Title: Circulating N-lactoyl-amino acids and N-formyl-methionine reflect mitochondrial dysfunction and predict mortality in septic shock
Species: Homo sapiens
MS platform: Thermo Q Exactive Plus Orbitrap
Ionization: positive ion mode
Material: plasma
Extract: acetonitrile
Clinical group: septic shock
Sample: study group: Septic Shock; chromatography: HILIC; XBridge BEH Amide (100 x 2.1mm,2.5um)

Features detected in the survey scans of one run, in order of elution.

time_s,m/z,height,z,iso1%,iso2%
351,813.999,1.5e6,1,21,-
351,703.476,1.4e6,-,-,-
351,878.961,1.4e6,-,-,-
351,638.012,1.1e6,2,45,-
351,540.973,9.2e5,-,-,-
351,527.991,8.7e5,-,-,-
351,128.948,7.6e5,-,-,-
351,802.020,7.4e5,-,-,-
351,269.145,6.8e5,-,-,-
351,84.556,5.3e5,-,-,-
351,989.985,4.9e5,-,-,-
351,966.023,4.4e5,-,-,-
351,978.004,4.4e5,-,-,-
351,761.519,4.0e5,-,-,-
351,93.667,3.4e5,-,-,-
351,524.953,2.8e5,-,-,-
351,705.957,2.7e5,-,-,-
351,114.066,2.6e5,-,-,-
351,797.961,2.5e5,-,-,-
351,556.007,2.3e5,-,-,-
351,804.944,2.2e5,-,-,-
351,96.329,2.0e5,-,-,-
352,662.475,1.3e6,-,-,-
352,251.137,8.2e5,-,-,-
352,350.984,7.9e5,-,-,-
352,333.139,6.9e5,-,-,-
352,960.964,5.5e5,-,-,-
352,432.981,5.5e5,-,-,-
352,855.501,4.9e5,-,-,-
352,87.218,3.7e5,-,-,-
352,350.972,3.6e5,-,-,-
352,128.946,3.3e5,-,-,-
352,244.954,3.0e5,-,-,-
352,436.012,2.9e5,-,-,-
352,87.749,2.8e5,-,-,-
352,897.004,2.6e5,-,-,-
352,920.966,2.2e5,-,-,-
352,517.935,2.0e5,-,-,-
353,765.062,1.2e6,-,-,-
353,744.478,1.1e6,-,-,-
